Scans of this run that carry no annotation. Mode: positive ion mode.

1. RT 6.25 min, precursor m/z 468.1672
main peaks: 124.923 / 210.115 / 221.128 / 265.977 / 268.108 / 268.974 / 270.103 / 273.131 / 332.935 / 353.197 / 375.760 / 390.900 / 392.779 / 423.260 / 445.143 / 465.312 / 466.279 / 466.534

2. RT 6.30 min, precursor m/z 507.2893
main peaks: 171.063 / 179.067 / 200.098 / 208.952 / 210.115 / 221.137 / 237.132 / 329.896 / 356.908 / 381.189 / 421.222 / 421.268 / 422.218 / 427.272 / 443.302 / 465.459 / 487.370 / 505.191

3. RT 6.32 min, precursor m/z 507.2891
main peaks: 99.089 / 156.080 / 212.945 / 216.095 / 222.129 / 243.116 / 258.842 / 273.808 / 274.144 / 287.142 / 311.261 / 314.202 / 361.073 / 375.042 / 421.222 / 435.233 / 459.221 / 504.323

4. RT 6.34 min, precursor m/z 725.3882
main peaks: 158.959 / 220.092 / 288.158 / 331.225 / 407.832 / 414.265 / 612.360 / 613.369 / 614.359
other peaks: 270.974 / 306.143 / 428.803 / 451.161 / 609.468 / 609.763 / 614.784 / 640.441 / 722.493

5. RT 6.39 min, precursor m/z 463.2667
main peaks: 189.026 / 331.228 / 337.158 / 377.196 / 389.108 / 408.339 / 420.175 / 437.053 / 439.961 / 442.188 / 460.270 / 460.780

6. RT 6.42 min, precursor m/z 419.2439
main peaks: 117.076 / 149.020 / 155.068 / 165.169 / 183.115 / 235.139 / 253.135 / 293.132 / 339.696 / 344.963 / 349.144 / 367.208 / 370.692 / 375.867 / 393.978 / 401.975 / 417.247 / 417.308

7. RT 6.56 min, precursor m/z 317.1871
main peaks: 315.226
other peaks: 98.064 / 121.064 / 121.102 / 123.115 / 237.092 / 238.925 / 239.085 / 249.178 / 255.896 / 273.927 / 275.048 / 291.321 / 293.900 / 294.907 / 315.162 / 315.289 / 315.335

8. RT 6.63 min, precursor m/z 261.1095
main peaks: 140.063 / 150.042 / 171.156 / 204.979 / 219.026 / 221.987 / 245.002 / 246.106 / 257.151 / 258.285 / 259.116 / 259.152 / 259.283

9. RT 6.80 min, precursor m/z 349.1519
main peaks: 172.110 / 238.027 / 261.142 / 265.037 / 274.955 / 287.158 / 289.178 / 303.892 / 311.366 / 347.118 / 347.158 / 347.193 / 347.254

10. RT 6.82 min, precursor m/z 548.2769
main peaks: 135.005 / 220.050 / 227.085 / 261.111 / 308.143 / 324.153 / 344.217 / 345.223 / 363.243 / 380.164 / 393.784 / 396.125 / 458.288 / 459.320 / 476.294 / 505.978 / 526.979 / 546.336

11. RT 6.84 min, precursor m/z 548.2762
main peaks: 144.095 / 194.080 / 252.135 / 308.146 / 309.145 / 324.146 / 325.146 / 344.220 / 345.221 / 362.228 / 380.169 / 398.905 / 458.282 / 459.298 / 476.303 / 477.297 / 478.311 / 530.308

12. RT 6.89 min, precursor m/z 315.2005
main peaks: 129.069 / 165.089 / 166.994 / 184.135 / 187.108 / 230.884 / 236.165 / 248.908 / 267.208 / 270.228 / 272.270 / 276.207 / 277.899 / 277.975 / 295.174 / 304.214 / 313.126 / 313.215

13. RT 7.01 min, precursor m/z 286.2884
main peaks: 111.116 / 116.109 / 127.150 / 133.983 / 142.010 / 151.971 / 183.980 / 220.088 / 221.184 / 229.070 / 229.122 / 230.113 / 231.219 / 267.296 / 268.297 / 269.295 / 284.292 / 284.328

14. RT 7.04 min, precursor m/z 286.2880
main peaks: 111.116 / 113.060 / 144.104 / 156.082 / 172.100 / 185.045 / 185.145 / 187.171 / 199.167 / 209.187 / 210.926 / 217.096 / 226.168 / 235.142 / 241.960 / 268.299 / 279.141 / 284.332

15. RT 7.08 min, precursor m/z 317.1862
main peaks: 315.227
other peaks: 111.082 / 135.045 / 136.877 / 137.057 / 149.059 / 171.008 / 195.078 / 200.873 / 211.031 / 215.178 / 229.083 / 248.174 / 271.122 / 297.908 / 314.347 / 315.147 / 315.347

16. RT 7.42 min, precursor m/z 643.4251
main peaks: 125.094 / 248.048 / 258.905 / 265.964 / 284.263 / 311.215 / 331.933 / 367.879 / 397.083 / 400.906 / 441.885 / 457.815 / 461.047 / 499.024 / 510.921 / 547.754 / 580.373 / 640.402

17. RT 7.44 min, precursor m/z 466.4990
main peaks: 129.983 / 198.113 / 225.053 / 376.365 / 379.811 / 403.192 / 413.905 / 420.231 / 435.008 / 436.254 / 440.895 / 442.045 / 447.184 / 463.267 / 463.275 / 463.768 / 464.278 / 464.776

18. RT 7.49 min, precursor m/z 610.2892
main peaks: 194.084 / 224.928 / 249.092 / 270.984 / 308.146 / 330.206 / 348.216 / 369.759 / 400.169 / 406.288 / 444.270 / 457.196 / 462.284 / 471.227 / 522.080 / 538.809 / 541.296 / 592.316

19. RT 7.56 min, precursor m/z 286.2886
main peaks: 113.060 / 127.152 / 141.958 / 154.087 / 156.179 / 170.034 / 205.983 / 220.932 / 227.057 / 244.878 / 259.899 / 268.301 / 284.298 / 284.332

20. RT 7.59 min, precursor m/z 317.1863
main peaks: 315.108 / 315.227
other peaks: 95.084 / 133.100 / 154.058 / 163.091 / 175.017 / 213.070 / 230.890 / 273.186 / 274.186 / 293.896 / 295.067 / 315.153 / 315.331

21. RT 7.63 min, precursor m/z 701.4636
main peaks: 158.965 / 221.933 / 223.031 / 279.932 / 288.920 / 299.007 / 309.200 / 343.958 / 351.243 / 355.221 / 473.250 / 478.876 / 501.738 / 529.831 / 543.144 / 673.564 / 695.226 / 699.313

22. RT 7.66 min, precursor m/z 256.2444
main peaks: 128.980 / 143.081 / 174.904 / 186.186 / 189.083 / 195.050 / 195.918 / 207.897 / 209.199 / 211.122 / 213.921 / 219.209 / 223.138 / 240.153 / 246.242 / 254.173

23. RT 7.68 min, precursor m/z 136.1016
main peaks: 103.956 / 110.057 / 115.971 / 121.091 / 121.961 / 127.972 / 134.098 / 134.121

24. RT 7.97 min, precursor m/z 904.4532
main peaks: 226.949 / 275.096 / 288.911 / 315.006 / 325.053 / 412.163 / 416.194 / 446.809 / 510.907 / 536.856 / 544.062 / 630.889 / 699.066 / 708.337 / 709.365 / 789.454 / 804.828 / 888.263

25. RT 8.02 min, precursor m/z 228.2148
main peaks: 112.122 / 128.949 / 145.932 / 149.954 / 154.055 / 157.120 / 158.964 / 160.941 / 162.003 / 169.075 / 184.096 / 186.958 / 187.958 / 194.125 / 196.121 / 205.027 / 210.216 / 226.122

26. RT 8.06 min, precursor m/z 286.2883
main peaks: 113.134 / 115.953 / 141.955 / 153.128 / 226.961 / 231.137 / 231.210 / 236.210 / 242.046 / 248.260 / 251.232 / 252.172 / 253.178 / 262.925 / 269.302 / 284.222 / 284.294 / 284.334

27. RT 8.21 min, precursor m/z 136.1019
main peaks: 98.099 / 121.088 / 122.090 / 126.037 / 134.101
other peaks: 106.070 / 120.081

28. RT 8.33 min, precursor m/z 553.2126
main peaks: 131.122 / 140.073 / 216.917 / 219.130 / 226.946 / 259.117 / 262.929 / 266.253 / 332.949 / 371.840 / 400.831 / 419.186 / 419.974 / 461.774 / 486.877 / 495.338 / 514.146 / 551.354

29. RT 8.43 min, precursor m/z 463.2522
main peaks: 150.132 / 158.971 / 161.044 / 239.928 / 241.242 / 270.100 / 271.115 / 315.204 / 329.830 / 367.185 / 385.181 / 401.129 / 420.198 / 424.175 / 458.240 / 460.347 / 461.311

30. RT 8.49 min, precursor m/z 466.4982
main peaks: 149.028 / 160.145 / 165.135 / 225.107 / 226.093 / 242.288 / 245.077 / 270.320 / 285.926 / 288.279 / 295.017 / 315.113 / 385.299 / 423.218 / 424.033 / 451.368 / 463.285 / 463.842

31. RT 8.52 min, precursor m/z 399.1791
main peaks: 156.983 / 226.950 / 240.888 / 283.265 / 285.852 / 330.239 / 331.156 / 345.219 / 351.894 / 363.190 / 371.269 / 380.759 / 397.266 / 397.347

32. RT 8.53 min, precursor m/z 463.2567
main peaks: 120.990 / 215.911 / 220.933 / 226.961 / 236.089 / 242.280 / 245.081 / 262.066 / 275.104 / 288.925 / 314.273 / 330.240 / 383.310 / 393.868 / 402.914 / 443.076 / 460.810

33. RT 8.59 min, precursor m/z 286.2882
main peaks: 90.978 / 113.128 / 133.050 / 143.037 / 155.179 / 195.139 / 211.140 / 217.889 / 220.936 / 238.147 / 253.198 / 268.133 / 268.295 / 284.126 / 284.298 / 284.333

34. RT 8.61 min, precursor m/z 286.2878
main peaks: 115.957 / 122.166 / 147.120 / 149.098 / 187.165 / 217.082 / 220.957 / 233.093 / 243.128 / 243.245 / 268.302 / 282.769 / 284.256 / 284.297 / 284.332

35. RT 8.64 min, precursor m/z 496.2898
main peaks: 226.949 / 494.566
other peaks: 294.938 / 362.925 / 367.037 / 371.165 / 375.078 / 378.824 / 395.139 / 395.199 / 398.962 / 401.218 / 442.804 / 453.777 / 456.327 / 470.883 / 486.360 / 493.848

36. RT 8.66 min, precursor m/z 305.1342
main peaks: 129.995 / 149.020 / 171.936 / 191.039 / 215.125 / 231.111 / 236.903 / 249.131 / 255.769 / 262.991 / 274.184 / 280.906 / 283.881 / 297.712 / 303.071 / 303.133 / 303.161 / 303.213

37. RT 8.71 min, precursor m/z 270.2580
main peaks: 158.960 / 159.114 / 172.955 / 195.106 / 201.016 / 211.207 / 211.985 / 230.250 / 235.133 / 237.883 / 241.172 / 268.213

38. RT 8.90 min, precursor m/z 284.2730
main peaks: 150.139 / 165.089 / 189.154 / 215.963 / 216.923 / 224.001 / 231.210 / 237.187 / 241.162 / 247.243 / 252.173 / 265.248 / 266.259 / 270.077 / 282.189 / 282.303

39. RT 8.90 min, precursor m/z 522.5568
main peaks: 90.975 / 133.086 / 170.974 / 184.888 / 184.977 / 254.281 / 269.029 / 271.331 / 331.216 / 383.196 / 453.178 / 453.317 / 479.259 / 480.240 / 485.286 / 506.285 / 520.563

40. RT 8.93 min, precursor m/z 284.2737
main peaks: 51.954 / 102.094 / 130.131 / 135.116 / 140.108 / 144.977 / 148.957 / 162.992 / 173.080 / 183.207 / 192.198 / 218.109 / 229.158 / 238.144 / 239.154 / 240.230 / 268.281 / 282.281

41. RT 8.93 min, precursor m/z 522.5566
main peaks: 179.147 / 184.888 / 210.112 / 217.105 / 243.078 / 251.898 / 270.310 / 271.326 / 343.221 / 351.005 / 351.277 / 361.239 / 388.876 / 454.501 / 460.744 / 480.969 / 485.912 / 520.617

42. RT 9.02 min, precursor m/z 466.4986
main peaks: 97.099 / 107.035 / 237.108 / 256.948 / 306.189 / 317.948 / 381.151 / 401.158 / 413.449 / 425.151 / 439.177 / 442.184 / 447.463 / 463.275 / 463.303 / 463.779 / 464.266 / 464.296

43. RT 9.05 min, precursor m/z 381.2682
main peaks: 109.103 / 127.110 / 137.134 / 158.961 / 226.956 / 243.942 / 246.078 / 305.215 / 325.173 / 332.235 / 335.161 / 339.190 / 343.144 / 357.126 / 360.239 / 365.347 / 371.135 / 379.196

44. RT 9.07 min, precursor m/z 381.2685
main peaks: 107.963 / 109.100 / 127.115 / 221.155 / 226.949 / 230.993 / 231.864 / 239.236 / 244.309 / 265.163 / 319.102 / 339.069 / 341.201 / 342.260 / 349.196 / 378.787 / 379.223 / 379.278

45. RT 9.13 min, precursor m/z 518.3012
main peaks: 133.086 / 158.964 / 185.888 / 210.121 / 226.956 / 233.114 / 244.915 / 265.967 / 315.904 / 379.924 / 381.300 / 382.301 / 420.835 / 457.326 / 473.403 / 515.332 / 516.242 / 516.323

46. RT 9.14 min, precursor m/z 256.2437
main peaks: 111.080 / 113.988 / 116.105 / 122.076 / 127.148 / 128.141 / 159.039 / 163.150 / 172.168 / 189.092 / 192.941 / 229.818 / 231.931 / 238.129 / 238.249 / 238.959 / 239.263 / 240.123

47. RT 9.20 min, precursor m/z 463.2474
main peaks: 135.130 / 166.090 / 214.250 / 221.125 / 247.253 / 262.916 / 283.187 / 289.185 / 294.128 / 381.291 / 403.296 / 429.425 / 442.153 / 447.458 / 448.098 / 461.167 / 461.255 / 461.356

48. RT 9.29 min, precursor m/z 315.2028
main peaks: 126.066 / 131.088 / 187.113 / 270.176 / 272.230 / 313.131 / 313.214 / 313.255
other peaks: 256.265

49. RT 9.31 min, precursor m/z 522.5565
main peaks: 125.139 / 175.146 / 177.063 / 182.959 / 216.072 / 237.006 / 243.932 / 249.925 / 252.876 / 268.964 / 306.904 / 453.797 / 479.268 / 485.294 / 507.505 / 520.343 / 520.386 / 520.567

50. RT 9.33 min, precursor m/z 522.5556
main peaks: 173.161 / 226.953 / 270.314 / 271.320 / 298.357 / 349.181 / 399.231 / 405.825 / 441.172 / 441.715 / 455.279 / 485.794 / 520.577

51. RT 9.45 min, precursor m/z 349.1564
main peaks: 91.053 / 116.049 / 179.102 / 195.058 / 200.957 / 215.099 / 219.097 / 251.182 / 279.905 / 282.899 / 283.874 / 302.274 / 311.194 / 335.116 / 347.131 / 347.183 / 347.215 / 347.358

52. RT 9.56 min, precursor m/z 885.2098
main peaks: 471.104 / 472.109 / 473.103 / 474.106 / 475.100 / 476.104
other peaks: 116.053 / 172.116 / 173.122 / 226.950 / 264.926 / 288.924 / 362.926 / 455.294 / 477.083 / 547.028 / 679.314 / 881.633

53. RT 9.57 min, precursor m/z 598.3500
main peaks: 177.111 / 220.123 / 226.954 / 276.928 / 377.219 / 394.914 / 407.932 / 417.247 / 523.632 / 528.981 / 543.396 / 562.379 / 562.877 / 588.922 / 595.379 / 595.908 / 596.384 / 596.422

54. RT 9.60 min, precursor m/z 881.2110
main peaks: 172.114 / 471.106 / 472.108 / 473.103 / 474.105
other peaks: 116.054 / 130.161 / 133.091 / 134.092 / 181.952 / 226.952 / 268.021 / 286.037 / 288.915 / 430.916 / 475.098 / 476.103 / 744.855

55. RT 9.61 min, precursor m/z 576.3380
main peaks: 130.158 / 177.055 / 177.111 / 185.132 / 263.120 / 306.892 / 309.103 / 320.853 / 336.941 / 349.003 / 392.156 / 533.255 / 543.861 / 565.394 / 573.320 / 573.417 / 573.891 / 574.416

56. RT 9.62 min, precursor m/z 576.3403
main peaks: 214.155 / 226.953 / 232.990 / 244.941 / 276.158 / 291.093 / 321.188 / 353.059 / 373.234 / 375.197 / 439.148 / 540.346 / 565.385 / 565.896 / 572.379 / 573.433 / 573.901 / 574.409

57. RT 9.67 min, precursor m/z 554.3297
main peaks: 115.110 / 226.956 / 233.217 / 276.154 / 284.988 / 288.928 / 289.181 / 301.721 / 417.743 / 428.263 / 505.843 / 543.878 / 544.372 / 550.619 / 551.352 / 551.400 / 552.357 / 552.598

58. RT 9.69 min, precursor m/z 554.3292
main peaks: 117.093 / 140.073 / 149.059 / 158.962 / 244.962 / 254.148 / 265.973 / 287.198 / 420.884 / 443.326 / 522.839 / 538.661 / 543.365 / 551.349 / 551.501 / 551.891 / 552.135 / 552.382

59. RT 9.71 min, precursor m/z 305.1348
main peaks: 158.968 / 174.147 / 209.873 / 215.017 / 220.936 / 225.164 / 227.093 / 238.907 / 259.117 / 272.903 / 287.155 / 294.927 / 301.129 / 303.139 / 303.210

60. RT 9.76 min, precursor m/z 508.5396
main peaks: 132.990 / 166.093 / 188.097 / 210.109 / 226.940 / 240.273 / 354.881 / 372.161 / 373.214 / 417.222 / 439.152 / 439.222 / 445.805 / 469.337 / 471.100 / 474.312 / 499.860 / 500.354

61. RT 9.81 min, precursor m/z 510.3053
main peaks: 507.331 / 508.583
other peaks: 133.084 / 166.088 / 321.077 / 373.222 / 414.771 / 438.217 / 442.878 / 471.106 / 472.109 / 473.093 / 474.827 / 499.349 / 499.844 / 500.363 / 500.870 / 507.801

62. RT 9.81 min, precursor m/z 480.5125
main peaks: 184.896 / 228.273 / 245.086 / 256.886 / 270.971 / 326.163 / 371.168 / 395.135 / 411.209 / 416.239 / 439.322 / 441.302 / 464.390 / 464.510 / 478.389

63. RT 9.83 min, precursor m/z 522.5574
main peaks: 202.092 / 218.090 / 268.301 / 287.893 / 300.853 / 314.063 / 314.247 / 320.866 / 367.199 / 428.323 / 455.870 / 457.133 / 465.212 / 488.827 / 489.324 / 519.333 / 520.321 / 520.577

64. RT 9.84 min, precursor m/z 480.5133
main peaks: 169.028 / 209.152 / 213.121 / 226.955 / 242.297 / 248.094 / 257.304 / 270.332 / 274.924 / 315.164 / 340.032 / 391.272 / 441.292 / 447.789 / 464.512 / 477.344

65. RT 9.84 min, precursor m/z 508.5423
main peaks: 152.051 / 207.048 / 215.086 / 257.096 / 284.289 / 296.791 / 301.195 / 311.295 / 320.791 / 373.211 / 412.909 / 437.251 / 449.787 / 490.526 / 492.529 / 493.563 / 499.345 / 505.184

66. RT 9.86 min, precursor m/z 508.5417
main peaks: 137.093 / 179.069 / 201.956 / 240.272 / 256.301 / 270.314 / 277.142 / 367.276 / 421.225 / 423.192 / 438.254 / 439.229 / 466.900 / 471.091 / 487.807 / 489.188 / 491.368 / 500.336

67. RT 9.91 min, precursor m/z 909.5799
main peaks: 143.088 / 226.949 / 297.996 / 311.299 / 329.254 / 362.925 / 430.914 / 431.980 / 466.226 / 491.338 / 502.875 / 508.571 / 526.804 / 544.420 / 548.951 / 565.841 / 702.870 / 838.854

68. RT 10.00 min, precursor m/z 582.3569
main peaks: 107.965 / 175.955 / 214.154 / 226.948 / 242.926 / 265.973 / 308.889 / 338.943 / 369.277 / 379.916 / 400.898 / 447.892 / 451.176 / 497.909 / 519.396 / 571.396 / 579.490 / 580.498

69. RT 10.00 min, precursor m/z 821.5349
main peaks: 173.077 / 184.112 / 226.950 / 243.938 / 270.974 / 280.998 / 288.930 / 294.944 / 327.254 / 329.245 / 340.965 / 401.942 / 430.909 / 431.157 / 487.372 / 548.890 / 605.896 / 739.480

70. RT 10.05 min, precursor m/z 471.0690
main peaks: 97.067 / 128.148 / 172.115 / 177.113 / 215.092 / 226.953 / 254.145 / 265.958 / 270.982 / 288.032 / 305.132 / 329.140 / 336.819 / 361.191 / 393.230 / 433.014 / 467.537 / 469.293

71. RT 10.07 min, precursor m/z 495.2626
main peaks: 158.963 / 226.952 / 362.928 / 492.307 / 492.553 / 493.311 / 493.599
other peaks: 227.951 / 242.244 / 268.158 / 270.322 / 272.985 / 359.200 / 413.261 / 414.261 / 454.318 / 461.282 / 493.547

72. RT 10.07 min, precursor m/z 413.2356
main peaks: 172.123 / 175.098 / 229.080 / 243.081 / 252.154 / 255.129 / 276.891 / 289.100 / 297.282 / 301.139 / 326.662 / 329.234 / 371.157 / 371.314 / 372.172 / 410.474 / 411.209 / 411.374

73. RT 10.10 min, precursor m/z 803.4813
main peaks: 413.265 / 414.271
other peaks: 149.022 / 189.012 / 226.955 / 243.950 / 284.977 / 297.004 / 357.358 / 411.108 / 415.269 / 430.919 / 487.382 / 495.292 / 528.340 / 614.566 / 744.542 / 803.492

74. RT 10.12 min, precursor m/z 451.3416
main peaks: 128.953 / 163.073 / 184.118 / 227.960 / 228.229 / 256.255 / 270.270 / 271.082 / 317.911 / 381.288 / 413.264 / 414.269 / 419.280 / 434.365 / 436.233 / 449.199 / 449.284 / 449.315

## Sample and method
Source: Cyanobacteria
Instrument: maXis
Preparation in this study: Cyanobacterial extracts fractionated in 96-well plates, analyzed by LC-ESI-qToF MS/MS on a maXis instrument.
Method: LC-ESI-qToF MS/MS, maXis
Data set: Cyanobacteria
Accession: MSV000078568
